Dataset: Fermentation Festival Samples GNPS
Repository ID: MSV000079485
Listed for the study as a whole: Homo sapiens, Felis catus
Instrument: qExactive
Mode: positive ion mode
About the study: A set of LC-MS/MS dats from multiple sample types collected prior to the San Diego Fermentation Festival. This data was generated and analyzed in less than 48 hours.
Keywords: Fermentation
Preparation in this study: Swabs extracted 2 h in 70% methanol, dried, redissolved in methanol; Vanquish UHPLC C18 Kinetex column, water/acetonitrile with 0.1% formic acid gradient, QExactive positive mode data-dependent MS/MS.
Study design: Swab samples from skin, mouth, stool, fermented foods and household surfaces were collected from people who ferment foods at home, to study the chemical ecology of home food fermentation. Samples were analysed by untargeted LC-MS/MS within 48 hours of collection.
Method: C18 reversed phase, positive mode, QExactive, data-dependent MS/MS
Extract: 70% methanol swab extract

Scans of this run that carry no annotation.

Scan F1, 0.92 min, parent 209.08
| m/z | abundance |
| --- | --- |
| 209.0782 | 100 |
| 123.0806 | 21 |
| 194.0573 | 14 |
| 107.0856 | 12 |
| 151.1116 | 11 |
| 121.0648 | 10 |
| 178.0620 | 10 |
| 149.0957 | 9 |
| 203.9375 | 9 |
| 109.0649 | 8 |
| 191.1060 | 8 |
| 177.0545 | 8 |
| 149.0595 | 8 |
| 121.1014 | 7 |
| 133.1010 | 7 |
| 191.1427 | 7 |
| 198.9233 | 6 |
| 145.1012 | 6 |

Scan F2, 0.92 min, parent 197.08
| m/z | abundance |
| --- | --- |
| 151.0388 | 100 |
| 179.0700 | 46 |
| 125.0596 | 28 |
| 197.0801 | 23 |
| 179.1059 | 10 |
| 137.0958 | 8 |
| 151.0743 | 7 |
| 151.1112 | 6 |
| 137.0594 | 6 |
| 109.0648 | 5 |
| 161.0956 | 5 |
| 109.1013 | 5 |
| 133.1009 | 5 |
| 182.0567 | 5 |

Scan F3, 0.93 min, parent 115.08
| m/z | abundance |
| --- | --- |
| 105.4063 | 100 |

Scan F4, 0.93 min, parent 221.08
| m/z | abundance |
| --- | --- |
| 221.0779 | 100 |
| 197.9386 | 7 |
| 161.0961 | 6 |
| 175.0266 | 5 |
| 175.1481 | 5 |
| 193.1583 | 5 |
| 121.0647 | 5 |
| 193.0854 | 4 |
| 174.9833 | 4 |
| 133.1011 | 4 |
| 215.9155 | 3 |
| 109.1014 | 3 |
| 119.0860 | 3 |
| 194.9442 | 3 |
| 130.9018 | 3 |

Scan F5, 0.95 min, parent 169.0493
| m/z | abundance |
| --- | --- |
| 141.0544 | 100 |
| 169.0493 | 80 |
| 109.0286 | 29 |
| 126.0311 | 16 |
| 125.0597 | 12 |
| 111.0442 | 10 |
| 111.0077 | 6 |
| 154.0257 | 5 |
| 123.0807 | 4 |

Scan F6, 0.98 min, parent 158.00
| m/z | abundance |
| --- | --- |
| 125.0025 | 100 |
| 106.9921 | 75 |
| 111.9685 | 5 |
| 158.0029 | 4 |

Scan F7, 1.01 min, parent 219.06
| m/z | abundance |
| --- | --- |
| 195.9431 | 100 |
| 194.9425 | 21 |
| 219.0623 | 14 |
| 177.9326 | 13 |
| 213.9540 | 9 |
| 203.1425 | 6 |

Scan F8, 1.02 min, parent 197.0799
| m/z | abundance |
| --- | --- |
| 151.0388 | 100 |
| 179.0699 | 40 |
| 125.0596 | 28 |
| 197.0802 | 21 |
| 179.1053 | 6 |
| 151.0746 | 6 |
| 133.1008 | 5 |
| 137.0958 | 4 |

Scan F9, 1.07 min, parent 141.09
| m/z | abundance |
| --- | --- |
| 117.9662 | 100 |
| 116.9662 | 34 |
| 123.0805 | 9 |
| 141.0907 | 8 |
| 126.9718 | 4 |
| 115.9703 | 4 |

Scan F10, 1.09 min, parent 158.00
| m/z | abundance |
| --- | --- |
| 125.0026 | 100 |
| 106.9922 | 78 |
| 111.9684 | 4 |

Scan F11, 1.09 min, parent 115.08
| m/z | abundance |
| --- | --- |
| 115.0755 | 100 |
| 114.9714 | 85 |
| 115.0947 | 83 |
| 115.1228 | 7 |

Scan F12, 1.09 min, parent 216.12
| m/z | abundance |
| --- | --- |
| 181.0857 | 100 |
| 192.9479 | 37 |
| 199.0966 | 18 |
| 163.0749 | 12 |
| 198.1488 | 9 |
| 139.0753 | 7 |
| 135.0805 | 6 |
| 174.9384 | 4 |

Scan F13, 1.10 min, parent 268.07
| m/z | abundance |
| --- | --- |
| 244.8851 | 100 |
| 216.8899 | 68 |
| 234.9021 | 39 |
| 185.0811 | 33 |
| 153.0546 | 12 |
| 167.0722 | 7 |
| 244.9069 | 6 |
| 182.1610 | 6 |
| 116.9866 | 6 |
| 195.2226 | 6 |
| 135.8822 | 5 |

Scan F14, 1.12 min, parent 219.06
| m/z | abundance |
| --- | --- |
| 195.9429 | 100 |
| 194.9433 | 25 |
| 219.0629 | 14 |
| 177.9324 | 11 |
| 203.1431 | 5 |
| 213.9531 | 5 |

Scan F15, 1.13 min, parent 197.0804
| m/z | abundance |
| --- | --- |
| 151.0388 | 100 |
| 179.0699 | 42 |
| 125.0597 | 30 |
| 197.0803 | 16 |
| 151.0745 | 5 |

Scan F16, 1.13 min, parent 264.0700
| m/z | abundance |
| --- | --- |
| 241.0544 | 100 |
| 223.0446 | 29 |
| 116.9662 | 10 |

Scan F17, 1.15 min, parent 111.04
| m/z | abundance |
| --- | --- |
| 111.0807 | 100 |
| 111.0442 | 43 |

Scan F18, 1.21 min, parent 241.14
| m/z | abundance |
| --- | --- |
| 241.1406 | 100 |
| 194.9431 | 59 |
| 217.9591 | 36 |
| 176.9323 | 5 |
| 205.1217 | 4 |
| 123.0805 | 4 |
| 165.0907 | 4 |
| 163.1113 | 4 |

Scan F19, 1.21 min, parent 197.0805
| m/z | abundance |
| --- | --- |
| 151.0388 | 100 |
| 179.0699 | 44 |
| 125.0597 | 32 |
| 197.0803 | 19 |
| 151.0743 | 6 |
| 179.1051 | 6 |
| 182.0574 | 5 |
| 137.0961 | 4 |

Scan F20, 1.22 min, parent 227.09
| m/z | abundance |
| --- | --- |
| 167.0700 | 100 |
| 209.0805 | 63 |
| 227.0890 | 57 |
| 178.0621 | 57 |
| 181.0496 | 49 |
| 155.0699 | 43 |
| 123.0804 | 24 |
| 181.0858 | 23 |
| 109.1012 | 20 |
| 109.0650 | 19 |
| 140.0468 | 18 |
| 139.0750 | 17 |
| 209.1159 | 17 |
| 125.0961 | 16 |
| 166.0620 | 16 |
| 125.0597 | 14 |
| 195.0650 | 14 |
| 107.0856 | 13 |

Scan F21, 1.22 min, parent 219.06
| m/z | abundance |
| --- | --- |
| 195.9430 | 100 |
| 194.9430 | 20 |
| 219.0623 | 11 |
| 203.1444 | 5 |
| 177.9331 | 5 |

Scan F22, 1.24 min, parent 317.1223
| m/z | abundance |
| --- | --- |
| 194.0571 | 100 |
| 197.0803 | 70 |
| 209.0803 | 50 |
| 263.0908 | 30 |
| 167.0701 | 26 |
| 182.0577 | 21 |
| 235.0954 | 16 |
| 185.0811 | 15 |
| 221.0804 | 14 |
| 251.0912 | 11 |
| 153.0541 | 10 |
| 178.0615 | 10 |
| 170.0570 | 6 |
| 208.0725 | 6 |
| 232.0734 | 5 |
| 227.0913 | 5 |
| 220.0724 | 5 |
| 195.0646 | 4 |

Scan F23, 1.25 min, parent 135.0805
| m/z | abundance |
| --- | --- |
| 107.0858 | 100 |
| 135.0804 | 59 |
| 107.0493 | 19 |
| 105.0702 | 15 |
| 117.0699 | 11 |

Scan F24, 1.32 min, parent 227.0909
| m/z | abundance |
| --- | --- |
| 167.0701 | 100 |
| 178.0623 | 63 |
| 209.0806 | 63 |
| 181.0494 | 34 |
| 155.0700 | 30 |
| 181.0860 | 25 |
| 123.0803 | 23 |
| 195.0650 | 21 |
| 166.0628 | 17 |
| 227.0907 | 16 |
| 140.0467 | 15 |
| 139.0756 | 14 |
| 151.1117 | 14 |
| 125.0961 | 11 |
| 109.1013 | 11 |
| 121.1012 | 10 |
| 109.0650 | 10 |
| 209.1157 | 10 |

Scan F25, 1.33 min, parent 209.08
| m/z | abundance |
| --- | --- |
| 209.0789 | 100 |
| 194.0571 | 99 |
| 178.0622 | 60 |
| 123.0804 | 24 |
| 181.0857 | 22 |
| 179.0334 | 19 |
| 151.1115 | 19 |
| 166.0616 | 17 |
| 203.9374 | 16 |
| 151.0750 | 13 |
| 133.1010 | 12 |
| 149.0957 | 12 |
| 191.1063 | 12 |
| 109.0649 | 11 |
| 198.9232 | 10 |
| 107.0856 | 10 |
| 191.1428 | 9 |
| 119.0857 | 9 |

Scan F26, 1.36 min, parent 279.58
| m/z | abundance |
| --- | --- |
| 149.0232 | 100 |
| 185.0806 | 68 |
| 228.9127 | 19 |
| 153.0541 | 19 |
| 200.9185 | 15 |
| 223.0542 | 14 |
| 158.9962 | 11 |
| 256.9079 | 11 |
| 143.0015 | 9 |
| 170.0570 | 8 |
| 177.0069 | 8 |
| 185.0120 | 8 |
| 161.0118 | 8 |
| 274.9162 | 7 |
| 218.9293 | 4 |
| 232.0590 | 4 |

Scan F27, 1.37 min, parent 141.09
| m/z | abundance |
| --- | --- |
| 117.9662 | 100 |
| 116.9662 | 35 |
| 123.0807 | 10 |
| 141.0908 | 7 |
| 115.9697 | 4 |
| 126.9715 | 4 |

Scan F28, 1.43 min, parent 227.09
| m/z | abundance |
| --- | --- |
| 167.0701 | 100 |
| 178.0622 | 67 |
| 209.0806 | 60 |
| 181.0493 | 38 |
| 155.0702 | 38 |
| 123.0805 | 25 |
| 195.0651 | 24 |
| 181.0853 | 22 |
| 227.0910 | 21 |
| 139.0752 | 17 |
| 166.0624 | 17 |
| 140.0469 | 15 |
| 151.1115 | 11 |
| 133.1011 | 11 |
| 209.1532 | 10 |
| 109.0651 | 10 |
| 109.1015 | 9 |
| 151.0752 | 9 |

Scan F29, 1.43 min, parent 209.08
| m/z | abundance |
| --- | --- |
| 209.0787 | 100 |
| 194.0571 | 73 |
| 178.0621 | 40 |
| 123.0804 | 32 |
| 151.1115 | 21 |
| 181.0853 | 17 |
| 166.0621 | 14 |
| 179.0329 | 11 |
| 133.1014 | 11 |
| 149.0957 | 11 |
| 107.0858 | 10 |
| 149.0597 | 9 |
| 151.0748 | 9 |
| 109.0651 | 9 |
| 177.0544 | 8 |
| 203.9384 | 8 |
| 135.0803 | 8 |
| 191.1062 | 7 |

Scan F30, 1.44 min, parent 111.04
| m/z | abundance |
| --- | --- |
| 111.0806 | 100 |
| 111.0442 | 31 |

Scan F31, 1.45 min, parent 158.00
| m/z | abundance |
| --- | --- |
| 125.0025 | 100 |
| 106.9922 | 79 |
| 158.0028 | 5 |
| 111.9684 | 5 |

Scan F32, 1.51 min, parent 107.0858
| m/z | abundance |
| --- | --- |
| 107.0858 | 100 |
| 105.0701 | 52 |
| 105.0446 | 5 |

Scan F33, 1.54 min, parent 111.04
| m/z | abundance |
| --- | --- |
| 111.0806 | 100 |
| 111.0444 | 43 |

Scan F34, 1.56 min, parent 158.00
| m/z | abundance |
| --- | --- |
| 125.0025 | 100 |
| 106.9921 | 79 |
| 111.9685 | 4 |

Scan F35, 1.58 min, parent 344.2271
| m/z | abundance |
| --- | --- |
| 133.0858 | 100 |
| 177.1118 | 20 |
| 327.1994 | 10 |

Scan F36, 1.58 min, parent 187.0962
| m/z | abundance |
| --- | --- |
| 123.0805 | 100 |
| 151.0751 | 20 |
| 141.0907 | 17 |
| 105.0701 | 11 |
| 187.0965 | 10 |
| 169.0856 | 9 |

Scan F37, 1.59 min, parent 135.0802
| m/z | abundance |
| --- | --- |
| 107.0857 | 100 |
| 135.0803 | 60 |
| 107.0493 | 17 |
| 117.0697 | 5 |

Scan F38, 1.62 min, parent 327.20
| m/z | abundance |
| --- | --- |
| 133.0858 | 100 |
| 177.1122 | 15 |

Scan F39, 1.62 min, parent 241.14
| m/z | abundance |
| --- | --- |
| 241.1406 | 100 |
| 194.9433 | 49 |
| 217.9594 | 34 |
| 176.9323 | 5 |
| 223.1323 | 4 |

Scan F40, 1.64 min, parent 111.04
| m/z | abundance |
| --- | --- |
| 106.0051 | 100 |
| 108.8479 | 82 |

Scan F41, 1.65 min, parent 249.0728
| m/z | abundance |
| --- | --- |
| 161.0959 | 100 |
| 249.0718 | 42 |
| 187.0750 | 14 |
| 194.9434 | 11 |
| 231.0572 | 10 |
| 189.0913 | 10 |
| 159.0811 | 9 |
| 150.0679 | 9 |
| 189.1265 | 9 |
| 207.0144 | 9 |
| 204.0769 | 9 |
| 131.0856 | 8 |
| 157.0646 | 8 |
| 157.9468 | 7 |
| 125.9792 | 7 |

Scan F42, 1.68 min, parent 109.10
| m/z | abundance |
| --- | --- |
| 109.1014 | 100 |
| 107.0857 | 7 |

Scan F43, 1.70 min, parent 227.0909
| m/z | abundance |
| --- | --- |
| 181.0493 | 100 |
| 155.0701 | 76 |
| 140.0467 | 40 |
| 209.0806 | 30 |
| 227.0908 | 14 |
| 123.0442 | 11 |
| 123.0804 | 8 |
| 151.1115 | 6 |
| 125.0958 | 5 |
| 209.1540 | 5 |
| 109.1015 | 4 |
| 209.1154 | 4 |
| 167.0699 | 4 |
| 133.1013 | 4 |

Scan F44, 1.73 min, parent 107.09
| m/z | abundance |
| --- | --- |
| 105.0701 | 100 |
| 105.0450 | 5 |

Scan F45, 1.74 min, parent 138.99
| m/z | abundance |
| --- | --- |
| 115.9701 | 100 |
| 121.0284 | 11 |
| 121.1014 | 4 |
| 111.0807 | 4 |

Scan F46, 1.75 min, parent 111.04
| m/z | abundance |
| --- | --- |
| 109.0414 | 100 |

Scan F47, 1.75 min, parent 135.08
| m/z | abundance |
| --- | --- |
| 107.0858 | 100 |
| 135.0802 | 66 |
| 107.0493 | 19 |
| 105.0700 | 13 |
| 117.0700 | 6 |

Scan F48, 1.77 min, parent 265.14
| m/z | abundance |
| --- | --- |
| 265.1407 | 100 |
| 242.0565 | 10 |
| 207.0985 | 10 |
| 237.0428 | 3 |
| 224.0454 | 2 |
| 109.1014 | 2 |
| 187.1107 | 2 |
| 137.0248 | 2 |
| 221.0262 | 2 |
| 106.9355 | 1 |
| 167.0713 | 1 |

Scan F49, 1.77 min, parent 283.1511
| m/z | abundance |
| --- | --- |
| 283.1507 | 100 |
| 265.1405 | 34 |

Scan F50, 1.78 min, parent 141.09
| m/z | abundance |
| --- | --- |
| 117.9662 | 100 |
| 116.9661 | 37 |
| 141.0907 | 14 |
| 123.0805 | 8 |
| 115.9705 | 5 |
| 113.0963 | 5 |

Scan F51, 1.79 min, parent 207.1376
| m/z | abundance |
| --- | --- |
| 149.0959 | 100 |
| 207.1376 | 67 |
| 123.0804 | 42 |
| 189.1268 | 19 |
| 161.1322 | 17 |
| 107.0857 | 17 |
| 119.0854 | 16 |
| 147.1166 | 15 |
| 165.1270 | 14 |
| 121.1014 | 9 |
| 155.9761 | 8 |
| 105.0699 | 7 |
| 137.0956 | 7 |
| 196.9036 | 6 |
| 113.0598 | 6 |
| 147.0803 | 6 |
| 135.1165 | 6 |
| 109.0650 | 5 |

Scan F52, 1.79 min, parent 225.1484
| m/z | abundance |
| --- | --- |
| 207.1372 | 100 |
| 123.0805 | 99 |
| 149.0960 | 92 |
| 121.1011 | 65 |
| 119.0857 | 57 |
| 161.1322 | 41 |
| 189.1269 | 39 |
| 107.0859 | 38 |
| 165.1268 | 36 |
| 109.0649 | 35 |
| 167.1059 | 34 |
| 196.9045 | 32 |
| 125.0962 | 30 |
| 139.0748 | 28 |
| 161.0960 | 27 |
| 105.0702 | 25 |
| 147.1167 | 25 |
| 137.0956 | 24 |

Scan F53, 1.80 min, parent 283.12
| m/z | abundance |
| --- | --- |
| 265.1405 | 100 |

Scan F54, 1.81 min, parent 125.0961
| m/z | abundance |
| --- | --- |
| 125.0962 | 100 |
| 107.0858 | 51 |
| 105.0703 | 6 |

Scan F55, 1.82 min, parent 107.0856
| m/z | abundance |
| --- | --- |
| 107.0858 | 100 |
| 105.0700 | 45 |
| 105.0446 | 4 |

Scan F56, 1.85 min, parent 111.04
| m/z | abundance |
| --- | --- |
| 107.0530 | 100 |

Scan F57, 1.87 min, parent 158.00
| m/z | abundance |
| --- | --- |
| 125.0025 | 100 |
| 106.9921 | 78 |
| 158.0029 | 4 |

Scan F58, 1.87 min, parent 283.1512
| m/z | abundance |
| --- | --- |
| 283.1507 | 100 |
| 265.1406 | 31 |

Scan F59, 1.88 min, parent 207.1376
| m/z | abundance |
| --- | --- |
| 149.0959 | 100 |
| 207.1376 | 75 |
| 123.0805 | 25 |
| 189.1270 | 17 |
| 107.0856 | 15 |
| 165.1273 | 15 |
| 119.0856 | 12 |
| 161.1322 | 12 |
| 147.1167 | 11 |
| 121.1010 | 10 |
| 105.0701 | 7 |
| 147.0801 | 6 |
| 161.0957 | 6 |
| 137.0955 | 6 |
| 155.9768 | 5 |
| 171.1164 | 5 |
| 133.1009 | 5 |
| 131.0854 | 5 |

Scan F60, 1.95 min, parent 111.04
| m/z | abundance |
| --- | --- |
| 106.9672 | 100 |

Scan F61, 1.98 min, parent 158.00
| m/z | abundance |
| --- | --- |
| 125.0025 | 100 |
| 106.9922 | 81 |
| 158.0027 | 5 |

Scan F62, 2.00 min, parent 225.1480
| m/z | abundance |
| --- | --- |
| 207.1377 | 100 |
| 149.0959 | 77 |
| 123.0805 | 73 |
| 121.1012 | 41 |
| 165.1271 | 39 |
| 119.0857 | 39 |
| 139.0753 | 35 |
| 161.1323 | 32 |
| 189.1269 | 32 |
| 107.0858 | 30 |
| 137.0960 | 29 |
| 179.1428 | 28 |
| 167.1065 | 25 |
| 125.0960 | 24 |
| 147.1166 | 24 |
| 111.0807 | 23 |
| 109.0650 | 22 |
| 161.0955 | 22 |

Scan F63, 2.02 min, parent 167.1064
| m/z | abundance |
| --- | --- |
| 107.0857 | 100 |
| 167.1064 | 93 |
| 149.0960 | 82 |
| 105.0338 | 78 |
| 121.1013 | 74 |
| 109.0649 | 41 |
| 131.0856 | 16 |
| 125.0962 | 15 |
| 149.0593 | 15 |
| 139.1116 | 15 |
| 105.0701 | 14 |
| 143.9749 | 14 |
| 121.0648 | 12 |
| 115.9701 | 12 |
| 149.0232 | 11 |
| 123.1171 | 11 |
| 125.0597 | 9 |
| 125.9861 | 8 |

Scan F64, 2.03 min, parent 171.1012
| m/z | abundance |
| --- | --- |
| 125.0961 | 100 |
| 107.0858 | 61 |
| 143.1065 | 55 |
| 153.0908 | 20 |
| 171.1004 | 17 |
| 135.0804 | 10 |
| 111.0804 | 10 |
| 111.0443 | 6 |

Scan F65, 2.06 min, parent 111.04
| m/z | abundance |
| --- | --- |
| 102.1527 | 100 |

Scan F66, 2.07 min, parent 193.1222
| m/z | abundance |
| --- | --- |
| 147.1167 | 100 |
| 105.0701 | 69 |
| 133.1011 | 50 |
| 193.1220 | 44 |
| 169.9736 | 43 |
| 175.1116 | 41 |
| 119.0855 | 38 |
| 107.0857 | 33 |
| 161.0599 | 28 |
| 157.1013 | 28 |
| 133.0644 | 27 |
| 147.0802 | 22 |
| 141.9790 | 21 |
| 135.0806 | 20 |
| 135.1163 | 19 |
| 119.0495 | 18 |
| 175.1482 | 14 |
| 123.0805 | 13 |

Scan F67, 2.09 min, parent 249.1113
| m/z | abundance |
| --- | --- |
| 249.1113 | 100 |
| 159.0802 | 25 |
| 187.0750 | 21 |
| 161.0959 | 20 |
| 189.0909 | 14 |
| 131.0857 | 12 |
| 231.1010 | 11 |
| 204.0780 | 10 |
| 129.0695 | 8 |
| 221.1164 | 7 |
| 157.0647 | 6 |
| 171.0801 | 5 |
| 191.1064 | 5 |
| 213.1118 | 4 |
| 121.1013 | 4 |
| 173.0962 | 4 |
| 133.1007 | 3 |
| 216.0782 | 3 |

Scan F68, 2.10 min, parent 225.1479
| m/z | abundance |
| --- | --- |
| 207.1376 | 100 |
| 149.0958 | 47 |
| 123.0804 | 36 |
| 121.1012 | 26 |
| 119.0856 | 25 |
| 165.1272 | 22 |
| 107.0857 | 21 |
| 189.1273 | 21 |
| 111.0806 | 21 |
| 161.1321 | 20 |
| 125.0960 | 20 |
| 137.0959 | 19 |
| 167.1062 | 19 |
| 147.1164 | 16 |
| 225.1478 | 16 |
| 109.0650 | 16 |
| 121.0649 | 15 |
| 179.1425 | 14 |

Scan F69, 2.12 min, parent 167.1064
| m/z | abundance |
| --- | --- |
| 105.0338 | 100 |
| 167.1064 | 99 |
| 107.0858 | 84 |
| 149.0960 | 81 |
| 121.1013 | 68 |
| 109.0650 | 48 |
| 125.0961 | 23 |
| 149.0233 | 16 |
| 131.0852 | 16 |
| 105.0703 | 14 |
| 149.0597 | 14 |
| 143.9746 | 14 |
| 139.1115 | 12 |
| 123.0804 | 11 |
| 115.9700 | 10 |
| 121.0648 | 10 |
| 102.9705 | 9 |
| 138.9856 | 9 |

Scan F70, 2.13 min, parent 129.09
| m/z | abundance |
| --- | --- |
| 111.0807 | 100 |
| 129.0910 | 68 |
| 101.0599 | 9 |
| 111.1168 | 6 |

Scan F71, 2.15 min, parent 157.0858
| m/z | abundance |
| --- | --- |
| 111.0806 | 100 |
| 157.0846 | 25 |
| 121.0648 | 20 |
| 139.0753 | 19 |
| 129.0913 | 6 |
| 121.1013 | 5 |

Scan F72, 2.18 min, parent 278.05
| m/z | abundance |
| --- | --- |
| 255.0338 | 100 |
| 116.9663 | 28 |
| 237.0231 | 21 |
| 157.0125 | 12 |
| 211.0440 | 11 |
| 195.0129 | 7 |
| 209.0285 | 6 |

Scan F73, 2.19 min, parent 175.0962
| m/z | abundance |
| --- | --- |
| 111.0806 | 100 |
| 175.0962 | 88 |
| 157.0858 | 78 |
| 129.0911 | 25 |
| 139.0756 | 17 |
| 133.1014 | 9 |
| 129.0699 | 8 |
| 131.0854 | 5 |
| 147.0797 | 4 |
| 119.0856 | 4 |

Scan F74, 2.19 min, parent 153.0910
| m/z | abundance |
| --- | --- |
| 107.0857 | 100 |
| 153.0908 | 91 |
| 125.0961 | 70 |
| 135.0803 | 67 |
| 111.0806 | 60 |
| 135.1168 | 37 |
| 109.1014 | 32 |
| 117.0700 | 18 |
| 111.0442 | 17 |
| 109.0650 | 13 |
| 125.0595 | 12 |
| 121.0283 | 10 |
| 111.9685 | 8 |
